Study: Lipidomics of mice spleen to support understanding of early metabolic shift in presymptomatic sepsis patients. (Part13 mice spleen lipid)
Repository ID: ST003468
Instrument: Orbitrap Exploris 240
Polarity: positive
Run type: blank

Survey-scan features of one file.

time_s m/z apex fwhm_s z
799 939.099 3.3e5 10 -
799 832.113 3.3e5 3 -
799 795.365 3.3e5 5 -
799 696.650 3.3e5 9 -
799 877.645 3.0e5 9 -
799 786.706 3.0e5 10 -
799 826.735 2.8e5 5 2
799 761.005 2.7e5 6 -
799 203.086 2.5e5 20 -
799 870.393 2.3e5 5 -
800 788.582 7.4e5 10 -
800 830.610 6.6e5 12 -
800 848.626 5.6e5 6 -
800 785.460 5.4e5 15 -
800 834.236 5.2e5 9 -
800 950.705 5.1e5 5 1
800 777.459 5.1e5 9 -
800 761.227 5.1e5 7 -
800 812.931 5.0e5 5 -
800 870.639 4.9e5 8 -
800 834.116 4.9e5 9 -
800 749.887 4.8e5 6 -
800 771.013 4.8e5 9 -
800 801.708 4.8e5 10 -
800 795.429 4.7e5 5 -
800 771.124 4.7e5 10 -
800 879.647 4.5e5 7 -
800 839.494 4.4e5 5 -
800 852.250 4.4e5 5 -
800 756.443 4.0e5 6 -
800 854.128 4.0e5 9 -
800 835.867 3.9e5 9 -
800 807.930 3.9e5 6 -
800 748.442 3.8e5 7 -
800 764.453 3.8e5 7 -
800 921.677 3.7e5 8 -
800 815.853 3.6e5 9 -
800 796.919 3.6e5 6 -
800 766.008 3.5e5 9 3
800 821.355 3.5e5 8 -
800 790.365 3.4e5 6 3
800 938.898 3.3e5 6 -
800 837.500 3.2e5 6 -
800 828.484 3.2e5 8 -
800 1096.811 3.2e5 13 -
800 950.906 3.2e5 8 -
800 817.936 3.1e5 7 -
800 1184.128 3.1e5 6 -
800 780.907 3.1e5 6 -
800 781.327 3.0e5 9 -
800 754.558 3.0e5 10 -
800 754.668 3.0e5 7 3
800 994.734 3.0e5 12 -
800 866.637 2.9e5 5 -
800 800.369 2.9e5 3 -
800 737.217 2.6e5 15 -
800 787.359 2.6e5 6 -
800 1067.791 2.6e5 22 -
800 841.120 2.3e5 6 -
800 998.290 2.2e5 17 -
800 774.127 9.4e5 3 -
800 819.602 7.5e5 9 -
800 775.574 7.1e5 8 2
800 795.257 7.0e5 6 3
800 777.575 6.5e5 10 -
800 819.482 6.2e5 5 -
800 848.746 5.6e5 8 -
800 758.115 5.6e5 5 -
800 823.227 5.5e5 10 -
800 792.028 5.5e5 6 -
800 804.931 5.2e5 6 -
800 767.677 5.1e5 5 -
800 850.500 5.0e5 8 -
800 783.911 4.9e5 6 -
800 814.484 4.8e5 3 -
800 806.483 4.7e5 6 -
800 803.259 4.5e5 6 -
800 823.106 4.5e5 9 -
800 779.128 4.5e5 8 -
800 785.248 4.4e5 6 2
800 800.036 4.3e5 5 -
800 809.817 4.2e5 5 -
800 795.142 4.2e5 4 -
800 803.148 4.1e5 3 -
800 816.267 4.0e5 6 -
800 814.101 4.0e5 10 -
800 791.917 3.9e5 6 -
800 962.515 3.9e5 4 -
800 841.495 3.9e5 9 -
800 813.043 3.9e5 6 -
800 868.514 3.7e5 5 -
800 782.022 3.7e5 4 -
800 756.338 3.6e5 5 -
800 761.117 3.4e5 6 -
800 783.800 3.3e5 3 -
800 814.938 3.2e5 7 -
800 850.251 3.1e5 10 2
800 795.472 3.0e5 7 -
800 785.917 2.9e5 5 -
800 837.287 2.8e5 11 3
